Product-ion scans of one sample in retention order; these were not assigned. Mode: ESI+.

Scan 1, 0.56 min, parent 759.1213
622.0292|10000
121.0632|4692
138.0897|2229
623.0338|1577
122.0666|517
139.0939|346

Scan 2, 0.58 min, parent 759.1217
622.0284|10000
121.0634|4038
138.0900|2137
623.0333|1186

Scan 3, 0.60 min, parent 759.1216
622.0284|10000
121.0630|4387
623.0339|1509
138.0898|1393
122.0666|739

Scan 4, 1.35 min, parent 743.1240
622.0284|10000
122.0937|2091
105.0697|1559
623.0379|1281
103.0618|381

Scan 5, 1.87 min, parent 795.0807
644.0169|10000
174.0487|1544
645.0027|1477
729.9490|751
713.9185|484

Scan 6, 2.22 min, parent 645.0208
643.2433|10000

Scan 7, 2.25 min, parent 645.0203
643.2421|10000
625.2569|429
637.4301|429

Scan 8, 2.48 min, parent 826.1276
622.0271|10000
188.0694|3279
205.0959|2100
623.0350|861
189.0733|688
206.0994|359

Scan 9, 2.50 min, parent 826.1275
622.0292|10000
188.0692|3079
205.0961|2124
623.0304|1364
206.0984|450
189.0713|447

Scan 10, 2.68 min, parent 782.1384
144.0791|10000
622.0278|2225
161.1056|2074
145.0826|947
162.1094|532

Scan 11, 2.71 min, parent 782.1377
144.0797|10000
161.1064|1990
622.0309|1918
145.0845|1262
623.0269|393
162.1096|367

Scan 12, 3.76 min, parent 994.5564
768.3818|10000
994.5503|3130
769.3909|2749
770.3742|760
771.3825|545

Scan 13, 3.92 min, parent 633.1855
633.1787|10000
331.0978|1246
303.0845|651
483.1093|369
325.0716|243
503.0825|221
487.1147|151
304.0923|149
332.1060|141
419.0746|117
377.0507|116
337.0496|102
85.0280|100
484.1096|84
326.0827|83
338.0477|82
476.1164|79
303.0518|69
359.0348|67
129.0518|61
305.0920|60
151.0757|59
485.1302|59
521.1080|59
153.0139|58
341.0389|57
402.0934|55

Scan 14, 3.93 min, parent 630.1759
303.0852|10000
477.1211|2279
331.0982|2185
476.1111|1528
304.0940|1461
147.0626|1340
465.1362|1086
305.0922|965
611.1865|952
345.0993|938
466.1410|885
622.0365|885
301.1588|845
627.2712|831
129.0518|818
351.1727|818

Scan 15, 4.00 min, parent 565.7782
535.7622|10000
536.2633|8032
565.7705|7778
526.7568|2771
536.7604|2107
527.2556|1801
457.2074|1667
512.2435|1098
457.7052|989
527.7508|880
537.2713|828
556.7690|712
490.3530|610
557.2672|576
512.7483|529
81.0319|515
121.0647|453
163.0576|450
557.7599|372
115.0384|334
70.0638|324
133.0475|314

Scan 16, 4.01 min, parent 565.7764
535.7607|10000
536.2632|4717
565.7693|4666
526.7552|2527
457.2025|1971
527.2556|1873
536.7647|1859
512.2463|853
556.7641|832
163.0579|763
512.7400|670
527.7575|609
513.2468|562
457.7071|551
528.2386|450
537.2697|374
557.7687|331

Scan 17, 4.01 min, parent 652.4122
592.3864|10000
652.4069|5288
593.3869|4226
574.3696|2810
634.3937|2113
255.2118|1958
545.3459|1730
435.2708|1682
575.3812|921
546.3479|899
347.0716|632
165.0881|486
594.4001|417
563.3578|400
635.4033|392
121.0625|374
81.0720|366
273.2183|361
161.1369|336
156.0986|327
137.0999|310

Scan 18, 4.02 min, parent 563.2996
535.7590|10000
536.2636|5396
526.7538|4299
527.2654|2295
536.7634|2129
457.2045|2070
512.2396|1948
187.1098|1653
556.7682|1025
490.3564|801
457.7043|765
188.1113|613
163.0592|498
237.1234|476
488.7279|462

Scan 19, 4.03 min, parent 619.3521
540.0054|10000
477.9903|3503
558.0181|3123
455.9889|1796
393.9700|1661
475.9914|1555
415.9686|1221
413.9729|818
289.9422|793
541.0068|748
331.9545|630
415.2563|576
353.9530|574
185.0909|517
311.9496|418
395.9660|386
351.9602|335
266.1465|308

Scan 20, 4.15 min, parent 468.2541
344.1722|10000
345.1763|2520
285.1614|2291
343.1629|1731
468.2492|610
211.1147|485
120.0796|424
180.1030|386
286.1592|386
466.2878|386
124.0720|354
166.0861|332
426.0960|321

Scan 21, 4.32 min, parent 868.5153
868.5086|10000
334.2037|125

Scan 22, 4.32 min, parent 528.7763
528.7695|10000
416.3612|726
509.1910|420
447.7737|373
457.7090|363
179.0727|316
404.1608|311
127.0364|306
445.7399|301
180.1024|296
448.2520|296

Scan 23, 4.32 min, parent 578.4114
578.4055|10000
255.2097|1029
560.3950|959
273.2284|493
435.2741|493
114.0914|454
197.0721|454
124.0779|429
256.2190|410
264.1069|379

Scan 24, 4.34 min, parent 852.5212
852.5117|10000
850.4900|131
781.6207|50

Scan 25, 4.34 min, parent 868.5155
868.5063|10000
250.1198|257

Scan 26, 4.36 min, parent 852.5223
852.5107|10000

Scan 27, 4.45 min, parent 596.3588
344.1680|10000
345.1724|8086
470.2650|3284
343.1647|3132
593.3262|3086
346.1779|1567
468.2372|1508
596.3593|1028
467.2378|942
469.2453|781
471.2709|751
594.3322|737

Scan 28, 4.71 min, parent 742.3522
742.3435|10000
494.1894|5107
495.1985|2751
452.1828|2150
496.2064|926
453.1844|753
618.2591|746
740.3097|712
546.2450|649
273.1639|615
617.2742|580
619.2918|546
148.0746|525
492.1742|518
724.3277|477
327.1008|463
740.3625|435

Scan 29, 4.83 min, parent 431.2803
431.2767|10000
411.2162|1906
429.2530|1447
355.2579|1119
393.2096|730
197.1336|591
412.2293|501
162.1354|494
109.1004|473

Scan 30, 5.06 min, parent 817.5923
373.2729|10000
355.2623|8120
374.2759|3049
356.2657|2422
337.2517|724
375.2788|390
245.1523|313

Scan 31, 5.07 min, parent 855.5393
855.5267|10000
447.2667|1801
453.2595|830
448.2714|507
431.2787|463
465.2582|463
445.1378|454
445.2256|444
445.2616|401
483.2654|396
414.3029|372
373.2787|290
449.2762|275

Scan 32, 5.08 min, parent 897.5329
489.2351|10000
490.2420|3882
453.2575|3625
491.2361|3547
492.2393|903
431.2801|854
80.9446|823
861.5496|807
857.5601|711
209.0775|671
494.3406|663
487.2222|655
493.2383|599
855.5374|503
689.8699|495
476.3331|479
856.5237|479
825.5170|455

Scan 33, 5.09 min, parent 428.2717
355.2617|10000
373.2755|3987
247.1668|1974
356.2620|1566
372.2650|1516
354.2584|885
383.2439|702
185.1267|671
413.2949|630
308.1150|620
253.1067|600
426.2842|580

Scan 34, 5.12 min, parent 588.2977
588.2927|10000
343.1682|1262
466.1438|579
544.3096|501

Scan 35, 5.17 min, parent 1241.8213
835.5327|10000
429.2623|4585
836.5357|4548
837.5344|1852
430.2642|1757
425.3077|613
835.4424|518
838.5554|358

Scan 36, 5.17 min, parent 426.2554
353.2456|10000
335.2374|4138
371.2578|3320
354.2527|2194
271.1674|1898
389.2650|1366
245.1511|1161
121.1028|870
372.2637|851
390.2736|681
227.1460|666
390.2328|637
285.1849|585
311.1991|552
253.1604|542
355.2567|504
243.1378|500
235.1509|480
408.2452|466
417.2512|466
317.2341|457
336.2466|452
297.1872|447
147.1149|419
426.2554|419
417.7422|404
197.1306|390
107.0859|381

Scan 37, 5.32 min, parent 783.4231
783.4147|10000
350.9311|307
123.0401|302
315.1077|302

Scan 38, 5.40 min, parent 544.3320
162.1112|10000
335.2344|2698
163.1150|1322
236.0907|1034
353.2482|1029
337.2533|917
483.2166|815
491.2973|790
317.2258|683
336.2439|659
227.1779|644
524.3043|585
381.1872|576
154.0486|556
159.1177|556
338.2556|527
354.2513|512
380.1835|512
237.1600|497
293.2295|493
488.2833|488
185.1379|459
136.0384|449
199.1455|449
164.1158|444
143.0840|434
213.1695|424
105.0703|420

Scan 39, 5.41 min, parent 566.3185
564.2923|10000
546.2821|763
547.2852|337

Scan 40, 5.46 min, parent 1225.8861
817.5837|10000
818.5869|5527
373.2731|4731
819.5895|1508
799.5743|1366
374.2772|1199
355.2631|1146
800.5772|660
391.2835|617

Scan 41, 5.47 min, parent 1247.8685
839.5658|10000
840.5690|5405
431.2759|2739
841.5714|1504
818.5875|1216
426.3217|716
817.5853|641
432.2785|639
427.3247|506
819.5881|446
835.6130|445
842.5717|321

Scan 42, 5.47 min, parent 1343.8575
839.5653|10000
840.5690|5117
841.5717|1389

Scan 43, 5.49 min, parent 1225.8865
817.5833|10000
818.5867|5830
373.2735|4875
819.5887|1531
374.2764|1194
799.5726|1169
355.2632|973
800.5723|803
391.2841|629
781.5578|336

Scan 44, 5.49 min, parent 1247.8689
839.5642|10000
840.5663|4863
431.2748|2487
841.5680|1348
818.5864|1230
426.3215|796
432.2755|739
817.5813|588
819.5928|483
427.3214|479
836.6195|338
835.6167|316
842.5713|309

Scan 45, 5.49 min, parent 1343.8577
839.5660|10000
840.5698|5200
841.5724|1266
842.5775|366

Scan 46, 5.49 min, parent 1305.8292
897.5243|10000
898.5289|5337
899.5218|4382
489.2354|4375
900.5285|1948
839.5683|1606
490.2386|1245
840.5676|1160
491.2336|1063
895.5087|717
862.5533|610
861.5472|399
841.5722|393
901.5278|389

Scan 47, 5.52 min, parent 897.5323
489.2337|10000
491.2298|4602
490.2380|3821
489.3182|2976
431.2736|1649
492.2367|1142
490.3233|976
861.5453|927
432.2807|547
453.2558|478
487.2076|444
443.2333|424
855.5391|390
862.5292|381
897.5406|371
487.2686|346
385.1856|322
840.5485|312
327.1365|303
491.2868|303

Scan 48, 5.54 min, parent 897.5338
489.2333|10000
491.2312|3345
490.2369|2074
489.3185|1771
492.2339|1063
432.2763|829
840.5731|821
487.2107|812
431.2716|760
494.2742|726
453.2547|579
490.3010|536

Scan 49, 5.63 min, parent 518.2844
431.2462|10000
449.2582|6709
467.2693|5381
413.2388|4622
395.2283|2798
432.2503|2269
414.2356|2014
396.2296|1682
468.2690|1375
450.2592|1017
451.2737|440
123.0422|401
394.0291|342
237.1073|338

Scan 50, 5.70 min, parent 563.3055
490.2941|10000
337.2521|3271
491.2993|3247
508.3052|2241
548.2983|1383
526.3147|1106
509.3104|1018
544.3232|889
492.3035|871
319.2384|801
338.2563|652
236.0939|344
545.2823|325
546.2542|325
549.2986|323
554.2944|322
527.3135|308

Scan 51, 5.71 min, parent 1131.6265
588.2910|10000
589.2944|3672
566.3124|879
590.2971|694
586.2835|549
1111.6188|319
544.3270|311

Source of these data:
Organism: Homo sapiens
MS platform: maXis
Clinical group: Crohn's disease
Material: feces
Project: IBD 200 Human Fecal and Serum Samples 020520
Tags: human, fecal, IBD
